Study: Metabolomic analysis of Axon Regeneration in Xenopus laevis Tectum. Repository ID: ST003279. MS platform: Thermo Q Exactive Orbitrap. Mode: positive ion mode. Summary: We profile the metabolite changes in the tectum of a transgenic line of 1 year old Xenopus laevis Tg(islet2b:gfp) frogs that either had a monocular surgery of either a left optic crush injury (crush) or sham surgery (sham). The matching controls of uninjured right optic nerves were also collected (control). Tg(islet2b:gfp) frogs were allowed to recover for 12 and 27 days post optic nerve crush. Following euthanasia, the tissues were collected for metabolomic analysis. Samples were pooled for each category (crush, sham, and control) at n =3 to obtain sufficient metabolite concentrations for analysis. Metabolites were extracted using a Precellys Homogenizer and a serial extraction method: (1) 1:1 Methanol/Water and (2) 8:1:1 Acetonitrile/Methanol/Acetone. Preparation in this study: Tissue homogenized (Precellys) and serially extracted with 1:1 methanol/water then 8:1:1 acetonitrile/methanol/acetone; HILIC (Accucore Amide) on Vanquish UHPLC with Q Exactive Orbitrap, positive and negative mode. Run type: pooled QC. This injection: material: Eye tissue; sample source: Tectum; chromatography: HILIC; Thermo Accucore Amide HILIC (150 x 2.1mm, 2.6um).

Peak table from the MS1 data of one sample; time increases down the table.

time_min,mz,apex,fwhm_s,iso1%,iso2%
5.17,96.0446,2.7e4,14,-,-
5.17,290.2678,2.5e4,6,-,-
5.19,203.2225,4.4e5,22,-,-
5.19,106.9507,3.3e5,7,-,-
5.19,118.0862,2.6e5,13,-,-
5.19,242.9247,1.9e5,12,-,-
5.19,182.0854,1.9e5,6,-,-
5.19,147.9767,1.4e5,16,-,-
5.19,182.0807,1.3e5,8,-,-
5.19,188.9531,1.2e5,7,-,-
5.19,144.1015,9.8e4,10,-,-
5.19,223.1118,9.3e4,8,-,-
5.19,120.9661,7.8e4,8,-,-
5.19,123.0552,4.3e4,5,-,-
5.19,238.1640,4.3e4,12,-,-
5.21,146.0185,2.8e5,14,-,-
5.21,121.9743,2.3e5,12,-,-
5.21,83.0626,9.2e4,10,-,-
5.21,213.1091,7.9e4,12,-,-
5.21,227.1246,4.7e4,12,-,-
5.21,181.9877,4.0e4,9,-,-
5.21,136.0753,3.7e4,6,-,-
5.21,316.2107,3.6e4,17,-,-
5.21,154.1222,3.2e4,16,-,-
5.21,425.2856,2.9e4,9,-,-
5.23,82.0267,3.3e4,9,-,-
5.23,378.8987,3.0e4,16,-,-
5.24,444.9275,4.2e4,13,-,-
5.26,255.1558,4.6e5,9,13,-
5.26,172.9793,3.6e5,13,-,-
5.26,240.9663,2.6e5,10,-,-
5.26,217.1040,2.6e5,12,11,-
5.26,313.1974,2.3e5,10,-,-
5.26,196.2054,2.0e5,12,18,-
5.26,106.0394,1.6e5,15,-,-
5.26,308.9534,1.4e5,9,-,-
5.26,126.1024,8.1e4,10,-,-
5.26,135.0026,7.2e4,7,-,-
5.26,274.1696,6.9e4,12,-,-
5.26,299.3129,4.2e4,12,-,-
5.26,305.1561,3.7e4,7,-,-
5.26,271.1507,3.4e4,10,-,-
5.26,331.2080,3.2e4,7,-,-
5.28,199.9900,2.7e5,10,-,-
5.28,173.0293,1.7e5,4,-,-
5.28,146.0684,1.4e5,4,-,-
5.28,294.9379,1.2e5,10,-,-
5.28,214.0055,1.0e5,15,-,-
5.28,789.3768,5.5e4,18,-,-
5.28,324.9273,5.4e4,21,-,-
5.28,133.0063,4.9e4,10,-,-
5.28,143.1175,4.3e4,15,-,-
5.28,150.9974,4.1e4,9,-,-
5.28,194.1171,3.8e4,7,-,-
5.28,229.1404,3.1e4,4,-,-
5.28,189.9612,2.8e4,12,-,-
5.28,215.0884,2.6e4,4,-,-
5.33,158.9636,4.2e5,4,-,-
5.42,168.1127,1.1e5,4,-,-
5.42,130.1225,4.9e4,5,-,-
5.42,136.0966,4.3e4,4,-,-
5.42,140.1431,4.3e4,3,-,-
5.42,494.3231,4.3e4,4,-,-
5.42,128.1433,3.6e4,3,-,-
5.42,138.0911,3.5e4,3,-,-
5.42,761.5865,3.2e4,4,-,-
5.42,181.9878,3.1e4,4,-,-
5.42,300.2009,2.9e4,6,-,-
5.47,130.0974,1.9e5,5,-,-
5.47,301.2842,1.8e5,3,-,-
5.47,148.1329,1.6e5,6,-,-
5.47,74.0948,1.5e5,12,-,-
5.47,299.3131,1.2e5,6,-,-
5.47,156.1380,1.1e5,3,-,-
5.47,164.1278,1.1e5,9,-,-
5.47,137.0455,1.0e5,2,-,-
5.47,145.9851,1.0e5,8,-,-
5.47,205.0789,9.6e4,3,-,-
5.47,280.0959,9.3e4,3,-,-
5.47,760.5830,8.9e4,4,-,-
5.47,193.1332,8.6e4,5,-,-
5.47,156.1129,7.9e4,6,-,-
5.47,194.1284,7.4e4,5,-,-
5.47,157.1696,7.4e4,4,-,-
5.47,155.1175,6.2e4,8,-,-
5.47,205.1429,6.1e4,3,-,-
5.47,409.1822,6.1e4,4,-,-
5.47,181.0280,6.1e4,4,-,-
5.47,197.2088,5.9e4,13,-,-
5.47,123.0844,5.6e4,2,-,-
5.47,232.9348,5.3e4,5,-,-
5.47,203.1748,4.8e4,4,-,-
5.47,309.2456,4.5e4,3,-,-
5.47,246.2057,4.5e4,5,-,-
5.47,344.2267,4.5e4,4,-,-
5.47,361.3649,4.4e4,8,-,-
5.47,199.9986,4.4e4,6,-,-
5.47,254.1592,4.4e4,6,-,-
5.47,148.9930,4.2e4,3,-,-
5.47,526.9311,4.2e4,4,-,-
5.47,324.1503,4.0e4,5,-,-
5.47,123.0527,4.0e4,3,-,-
5.47,74.0899,4.0e4,7,-,-
5.52,182.1899,4.7e5,6,-,-
5.52,196.1440,4.6e5,4,-,-
5.52,120.1019,4.4e5,5,-,-
5.52,265.1109,4.2e5,5,-,-
5.52,135.0026,4.0e5,5,-,-
5.52,188.9531,4.0e5,4,-,-
5.52,322.9691,4.0e5,5,-,-
5.52,114.1277,3.9e5,8,-,-
5.52,214.0056,3.9e5,7,-,-
5.52,186.9949,3.8e5,4,-,-
5.52,233.1741,3.8e5,5,-,-
5.52,137.1183,3.7e5,5,-,-
5.52,173.0293,3.7e5,6,-,-
5.52,126.1276,3.6e5,7,-,-
5.52,207.2062,3.4e5,5,-,-
5.52,194.1171,3.3e5,5,-,-
5.52,76.0762,3.1e5,7,-,-
5.52,173.0780,3.1e5,4,-,-
5.52,213.1091,3.1e5,5,-,-
5.52,176.0289,2.9e5,7,-,-
5.52,390.9563,2.9e5,4,-,-
5.52,179.1481,2.9e5,5,-,-
5.52,223.1119,2.8e5,4,-,-
5.52,261.1301,2.8e5,9,-,-
5.52,147.9768,2.7e5,5,-,-
5.52,165.0131,2.7e5,6,-,-
5.52,75.0940,2.6e5,9,-,-
5.52,240.1799,2.6e5,5,-,-
5.52,91.1136,2.5e5,7,-,-
5.52,233.0780,2.5e5,5,-,-
5.52,278.2318,2.4e5,4,53,-
5.52,251.1844,2.4e5,5,-,-
5.52,444.9281,2.4e5,7,-,-
5.52,392.9146,2.4e5,6,-,-
5.52,150.0580,2.3e5,9,-,-
5.52,158.1536,2.3e5,8,-,-
5.52,243.0986,2.3e5,5,-,-
5.52,129.1021,2.3e5,7,-,-
5.52,141.1019,2.3e5,4,-,-
5.52,123.9713,2.2e5,5,-,-
5.52,133.0063,2.2e5,5,-,-
5.52,168.1127,2.2e5,7,-,-
5.52,86.0968,2.2e5,9,-,-
5.52,141.1383,2.2e5,9,-,-
5.52,345.2058,2.2e5,5,-,-
5.52,271.1507,2.2e5,4,-,-
5.52,329.3153,2.1e5,4,-,-
5.52,232.8960,2.1e5,5,-,-
5.52,331.2080,2.0e5,5,-,-
5.52,144.1016,2.0e5,5,-,-
5.52,157.0969,1.9e5,7,-,-
5.52,176.0653,1.9e5,7,-,-
5.52,231.0988,1.9e5,4,-,-
5.52,296.2424,1.9e5,5,-,-
5.52,150.9975,1.9e5,5,-,-
5.52,298.9249,1.9e5,4,-,-
5.52,349.1821,1.8e5,6,-,-
5.52,318.0599,1.8e5,8,-,-
5.52,133.0758,1.7e5,6,-,-
5.52,192.1226,1.7e5,7,-,-
5.52,430.9123,1.7e5,8,-,-
5.52,196.0034,1.7e5,8,-,-
5.52,166.0859,1.6e5,6,-,-
5.52,96.9220,1.6e5,7,-,-
5.52,268.2110,1.6e5,9,-,-
5.52,188.0889,1.6e5,9,-,-
5.52,329.1713,1.6e5,7,-,-
5.52,120.9662,1.6e5,6,-,-
5.52,258.8986,1.6e5,7,-,-
5.52,163.0005,1.5e5,9,-,-
5.52,512.9153,1.4e5,5,-,-
5.52,245.0990,1.4e5,6,-,-
5.52,174.1485,1.4e5,7,-,-
5.52,420.8835,1.3e5,9,-,-
5.52,127.1229,1.3e5,7,-,-
5.52,117.1104,1.3e5,7,-,-
5.52,341.2652,1.3e5,6,-,-
5.52,124.0752,1.3e5,8,-,-
5.52,82.0268,1.3e5,9,-,-
5.52,270.9769,1.2e5,8,-,-
5.52,140.0679,1.2e5,7,-,-
5.52,365.1562,1.2e5,6,-,-
5.52,122.9245,1.2e5,10,-,-
5.52,218.9193,1.2e5,7,-,-
5.52,337.1453,1.1e5,9,-,-
5.52,522.3536,1.1e5,10,-,-
5.52,87.7093,1.1e5,7,-,-
5.52,148.9350,1.1e5,13,-,-
5.52,320.2884,1.1e5,10,-,-
5.52,336.2733,1.1e5,7,-,-
5.52,243.1827,1.1e5,14,-,-
5.52,87.7066,1.0e5,7,-,-
5.52,91.8624,1.0e5,7,-,-
5.52,229.1405,1.0e5,6,-,-
5.52,101.0711,1.0e5,6,-,-
5.52,311.1820,9.9e4,8,-,-
5.52,87.7084,9.7e4,9,-,-
